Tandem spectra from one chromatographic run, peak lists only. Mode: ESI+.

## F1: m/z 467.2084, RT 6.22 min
Peak m/z	rel. int. [%]
467.204	100
455.156	3
447.890	3
447.231	5
442.041	4
422.821	3
411.340	3
394.831	2
393.820	2
386.297	3
385.293	11
383.156	3
357.071	3
356.085	9
355.079	16
352.871	2
346.875	3
343.003	2
342.358	3
340.797	3
326.846	3
316.229	3
312.093	4
311.090	11
307.996	2
293.862	4
290.895	3
244.948	2
242.955	13
198.963	13
198.091	3
181.161	4
177.086	2
171.151	3
103.091	2
87.043	3

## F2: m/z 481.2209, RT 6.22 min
Peak m/z	rel. int. [%]
481.220	100
464.874	14
461.490	14
419.264	14
415.265	17
385.089	26
375.845	13
374.906	23
371.100	16
368.928	14
367.075	17
331.201	15
323.082	30
310.916	23
305.197	18
296.886	21
293.127	23
287.193	15
284.932	15
278.152	38
277.163	23
277.144	19
276.899	15
274.993	21
272.957	43
269.182	14
251.081	17
244.163	16
243.161	43
241.154	15
213.954	18
207.064	19
194.988	14
162.994	14
135.120	14
113.132	18

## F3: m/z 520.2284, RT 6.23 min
Peak m/z	rel. int. [%]
518.395	12
517.212	12
516.221	21
515.221	60
512.245	14
509.994	12
507.990	14
507.501	87
504.591	15
501.211	16
499.208	39
498.492	33
498.210	37
497.210	100
424.053	14
417.276	14
369.844	11
359.850	12
341.094	12
327.075	12
323.081	13
321.123	18
303.115	16
293.124	33
292.064	12
277.101	11
275.118	46
272.961	22
258.144	12
254.944	12
210.967	32
174.939	13
133.097	15
132.983	12
101.060	14
95.088	11

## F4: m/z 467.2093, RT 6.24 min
Peak m/z	rel. int. [%]
467.205	100
464.772	4
448.248	3
447.214	4
446.841	5
443.039	3
428.238	3
411.315	3
410.833	4
406.019	5
399.360	4
393.816	4
388.882	3
368.888	3
356.885	4
356.092	5
355.078	9
323.846	4
315.855	3
311.232	3
311.090	14
309.074	3
291.294	3
273.112	4
261.130	4
260.966	3
242.955	11
234.077	4
227.200	6
227.087	3
222.989	3
199.966	4
198.964	14
177.113	3
172.077	4
113.056	3

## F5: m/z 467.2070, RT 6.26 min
Peak m/z	rel. int. [%]
467.205	100
465.310	4
465.193	3
464.868	4
464.842	5
447.844	3
436.930	6
432.265	6
428.847	7
415.221	4
411.015	8
408.240	4
385.011	6
369.373	4
357.075	4
356.076	3
355.078	21
353.917	3
352.874	5
333.357	5
325.186	4
319.008	3
312.086	3
311.095	16
307.179	6
291.109	6
290.898	5
275.150	3
272.891	6
250.020	3
244.950	4
242.958	4
227.140	5
200.962	7
199.971	4
198.964	18

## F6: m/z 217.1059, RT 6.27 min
Peak m/z	rel. int. [%]
217.105	100
209.067	8
200.921	5
191.116	9
187.058	7
167.023	10

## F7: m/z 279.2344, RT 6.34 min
Peak m/z	rel. int. [%]
276.268	60
270.936	33
270.918	44
261.217	82
261.140	37
251.912	50
251.081	29
244.209	27
243.211	29
242.924	29
237.254	32
235.909	38
233.072	28
232.937	32
220.217	47
219.208	32
214.921	59
193.074	17
191.143	31
181.133	35
179.145	44
175.150	23
167.111	100
163.114	36
159.131	16
153.087	25
137.098	39
135.076	32
107.085	17
94.073	71
93.072	80

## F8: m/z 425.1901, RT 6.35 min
Peak m/z	rel. int. [%]
425.187	100
423.359	2
423.215	3
422.249	3
417.219	2
411.166	4
410.055	2
409.210	2
409.174	4
408.179	12
407.663	2
407.175	58
390.185	4
389.168	22
368.865	2
365.875	2
358.150	2
350.905	2
347.210	4
329.197	2
313.377	2
311.140	2
308.908	3
308.169	3
294.156	2
291.861	3
283.194	6
275.167	2
243.138	2
227.197	2
210.958	7
210.106	2
205.037	2
192.944	5
183.075	2
174.938	6

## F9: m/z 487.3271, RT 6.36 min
Peak m/z	rel. int. [%]
487.327	100
485.294	15
471.690	5
468.817	13
456.322	7
455.762	7
451.674	9
450.797	10
443.194	7
434.332	11
431.928	8
427.292	12
426.208	9
398.295	11
393.803	5
389.030	7
383.845	5
358.352	10
356.798	9
336.844	10
336.190	17
326.923	9
319.875	11
314.841	7
309.151	9
303.188	6
293.176	6
262.916	24
257.100	11
218.095	14
205.072	10
188.162	7
187.131	9
182.073	10
177.106	12
130.088	7

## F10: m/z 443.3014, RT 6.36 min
Peak m/z	rel. int. [%]
443.305	100
441.278	16
440.396	10
437.179	12
434.215	9
429.793	14
429.337	11
427.190	10
426.915	16
426.194	29
425.192	97
424.204	11
424.174	11
423.193	12
421.200	8
415.719	16
414.456	14
408.184	24
407.177	33
402.166	11
390.171	8
389.169	31
378.852	18
351.821	9
330.194	8
318.875	19
311.194	8
289.207	12
280.926	16
275.179	11
270.865	13
265.181	9
257.141	12
192.946	10
174.932	10
152.150	12

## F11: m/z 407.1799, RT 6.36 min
Peak m/z	rel. int. [%]
407.176	100
405.240	21
393.156	21
389.165	12
388.892	22
388.026	13
387.206	11
380.864	14
375.153	21
372.838	14
370.880	13
349.278	12
342.856	10
334.854	22
323.343	13
316.851	10
315.818	13
314.847	10
312.191	11
311.184	14
299.186	13
293.175	10
285.100	13
283.193	11
273.148	12
265.186	10
262.996	11
241.940	12
228.970	11
210.963	23
208.031	11
197.048	12
192.945	30
174.958	16
174.936	33
134.076	11

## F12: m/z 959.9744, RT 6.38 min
Peak m/z	rel. int. [%]
959.971	100
958.098	19
955.590	35
932.984	15
917.486	15
917.352	21
909.936	13
895.916	14
893.462	21
865.217	12
822.572	16
813.679	24
808.643	22
788.293	6
730.382	22
708.859	7
699.405	9
685.396	14
646.167	34
644.014	16
642.781	11
586.379	12
470.797	16
428.837	11
407.179	18
367.148	18
325.049	20
214.875	19

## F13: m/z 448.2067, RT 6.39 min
Peak m/z	rel. int. [%]
444.209	21
435.847	11
433.195	12
430.232	12
427.184	20
426.219	20
425.183	100
421.837	14
410.856	17
409.180	15
408.178	18
407.182	88
393.764	11
392.818	22
392.170	12
389.161	16
388.031	14
379.981	14
379.895	15
379.345	16
375.808	13
345.859	11
332.878	12
330.665	18
283.196	10
272.929	15
271.248	17
268.037	14
263.924	12
262.929	20
243.056	12
224.974	11
217.198	14
174.936	26
169.161	12
113.964	14

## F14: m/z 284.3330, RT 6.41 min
Peak m/z	rel. int. [%]
284.331	100
271.096	6
269.927	5
269.257	3
265.257	9
249.220	3
249.190	3
248.241	1
247.244	9
246.152	3
233.898	1
226.892	4
200.229	2
200.100	4
199.163	4
195.182	4
185.154	1
181.158	3
163.149	3
135.115	5
125.098	3
121.102	4
95.083	2

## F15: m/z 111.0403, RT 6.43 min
Peak m/z	rel. int. [%]
108.017	47
100.011	50
97.031	45
97.000	38
91.028	71
88.024	100
80.900	10
79.018	43

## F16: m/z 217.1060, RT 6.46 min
Peak m/z	rel. int. [%]
217.107	100
197.187	6
195.120	6
191.111	8
186.106	9
173.140	8
165.097	7
84.961	7

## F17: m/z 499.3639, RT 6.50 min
Peak m/z	rel. int. [%]
499.359	100
479.357	40
479.172	29
476.787	74
476.279	61
472.823	32
465.781	46
465.288	49
455.263	28
451.980	39
439.203	44
433.760	35
432.764	30
418.024	33
394.706	36
383.972	34
357.225	31
351.691	42
338.749	35
324.325	28
304.852	37
294.120	32
283.153	28
277.092	29
232.134	31
195.139	28
189.046	33
181.040	54
175.096	42
169.124	32
169.089	42
145.016	29
133.083	28
131.073	29
123.117	31
89.059	43

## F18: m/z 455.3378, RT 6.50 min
Peak m/z	rel. int. [%]
451.195	75
440.482	21
440.362	23
439.204	100
434.346	24
433.191	89
433.098	21
432.780	24
421.192	20
419.840	26
415.170	19
413.122	23
397.171	37
388.971	22
385.055	19
384.035	20
379.155	23
375.199	23
365.858	26
359.242	28
357.414	19
331.172	20
329.878	21
314.915	28
289.161	18
260.158	22
257.248	18
240.986	19
221.140	19
204.933	26
203.082	19
183.224	22
170.196	28
146.095	28
113.138	20
89.062	24

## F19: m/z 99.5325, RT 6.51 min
Peak m/z	rel. int. [%]
97.030	100
94.870	18
88.886	9
88.024	86
82.012	23
79.018	39

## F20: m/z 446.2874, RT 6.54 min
Peak m/z	rel. int. [%]
446.284	100
444.273	22
443.781	20
443.293	9
443.274	7
437.226	8
435.791	9
429.310	7
428.808	8
427.851	7
427.225	12
425.017	7
424.839	7
419.180	9
413.313	7
410.837	8
407.180	7
389.855	6
375.220	7
363.051	7
355.892	8
346.222	9
333.873	9
332.900	9
295.323	8
281.102	7
269.110	8
254.910	7
253.217	13
209.184	10
195.927	8
193.946	9
174.072	14
165.165	8
133.082	7
90.984	9

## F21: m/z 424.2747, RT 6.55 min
Peak m/z	rel. int. [%]
424.269	100
422.772	10
422.504	5
422.266	10
421.778	13
421.256	4
419.267	4
405.196	4
401.276	4
401.260	4
397.268	4
391.222	4
377.208	5
360.865	9
360.250	4
357.871	4
342.383	5
339.363	5
337.167	6
331.187	4
325.227	4
290.899	4
284.339	5
283.849	4
259.092	5
252.089	3
244.162	5
240.105	4
239.148	4
229.063	4
116.066	5
113.131	7
89.062	4

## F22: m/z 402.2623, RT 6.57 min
Peak m/z	rel. int. [%]
400.412	32
400.360	32
400.303	27
400.249	100
399.765	97
395.347	37
385.176	31
383.829	25
374.739	49
366.818	23
363.196	27
361.229	25
359.217	30
357.036	37
355.160	45
353.249	24
340.200	30
325.279	23
317.194	38
314.838	29
295.921	29
289.884	34
261.128	29
259.078	29
258.890	40
257.255	42
253.212	44
226.922	46
215.205	27
215.060	31
189.038	52
185.905	40
177.117	27
127.115	27
107.084	35
97.102	46

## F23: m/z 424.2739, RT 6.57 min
Peak m/z	rel. int. [%]
424.276	100
422.271	19
415.353	13
415.189	14
413.018	12
412.983	11
409.824	7
409.150	10
408.990	14
407.177	14
406.158	13
404.895	15
399.160	8
394.847	16
385.182	16
383.775	11
383.326	13
377.331	11
368.886	9
366.214	13
339.139	7
332.854	10
314.858	9
301.204	6
297.264	17
290.895	22
277.005	12
272.923	12
263.244	22
251.084	13
249.288	10
212.926	12
187.056	19
170.201	9
120.984	8
83.083	12

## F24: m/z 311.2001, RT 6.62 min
Peak m/z	rel. int. [%]
311.200	100
308.908	4
307.906	2
304.116	2
303.210	2
289.685	5
289.180	4
281.086	2
278.108	3
277.093	5
271.161	2
269.181	2
263.880	2
251.091	4
242.904	2
237.859	2
233.071	10
226.075	2
213.936	4
207.056	2
204.989	3
190.061	4
189.038	2
183.076	9
181.037	2
167.023	1
161.065	2
149.110	2
133.092	3
123.117	3
97.101	2

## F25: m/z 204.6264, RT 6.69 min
Peak m/z	rel. int. [%]
203.120	47
203.063	30
202.118	100
193.117	61
171.022	50
167.023	80
162.062	37
159.087	53
151.013	55
149.033	25
149.010	36
147.003	28
132.017	40
131.000	49
126.096	38
125.096	51
124.118	8
121.103	41
112.991	56
95.089	43

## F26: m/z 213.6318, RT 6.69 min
Peak m/z	rel. int. [%]
212.125	32
211.130	65
204.035	19
203.134	23
202.121	100
196.164	19
194.051	20
193.949	18
193.124	27
167.025	50
149.133	38
149.012	79
131.005	22
122.104	21
121.100	40
113.964	22

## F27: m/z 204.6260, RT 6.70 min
Peak m/z	rel. int. [%]
202.950	17
202.128	37
193.112	24
185.040	51
184.814	5
184.111	25
177.158	13
169.157	7
167.028	21
166.997	17
160.087	13
149.015	100
148.929	18
135.115	50
131.002	48
123.118	14
121.101	43
111.079	18
109.099	31
98.975	17
95.089	31
91.059	16

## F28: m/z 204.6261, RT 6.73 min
Peak m/z	rel. int. [%]
202.117	5
193.115	66
184.228	20
172.025	8
170.171	16
167.023	100
163.146	17
149.046	11
149.012	69
132.001	18
131.001	38
121.099	42
118.999	3
113.091	23
111.082	17
95.085	23
82.070	11

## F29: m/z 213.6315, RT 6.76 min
Peak m/z	rel. int. [%]
211.132	7
207.212	9
202.126	100
200.112	13
195.110	7
193.115	62
185.030	6
177.095	3
175.009	3
172.957	12
169.159	9
167.022	31
165.925	13
163.965	7
149.014	19
135.122	7
131.002	29
123.039	11
121.099	19
118.997	10
113.083	9
111.078	6
107.091	8
101.001	10

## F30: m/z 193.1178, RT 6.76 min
Peak m/z	rel. int. [%]
193.121	24
184.111	21
174.974	100
172.966	16
169.157	18
168.090	23
167.023	41
149.013	30
148.082	18
131.006	88
124.118	14
119.083	21
116.983	13
112.991	29
111.114	14
111.090	19
100.992	18
84.084	19

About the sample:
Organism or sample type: Homo sapiens
Acquired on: maXis
Study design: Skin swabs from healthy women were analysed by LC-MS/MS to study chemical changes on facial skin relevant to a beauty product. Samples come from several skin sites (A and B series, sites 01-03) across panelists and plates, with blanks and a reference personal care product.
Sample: clinical group: healthy; method: C18 reverse phase, ESI positive, maXis; material: facial skin swab; extract: ethanol-water 1:1
Project: Shiseido skin samples
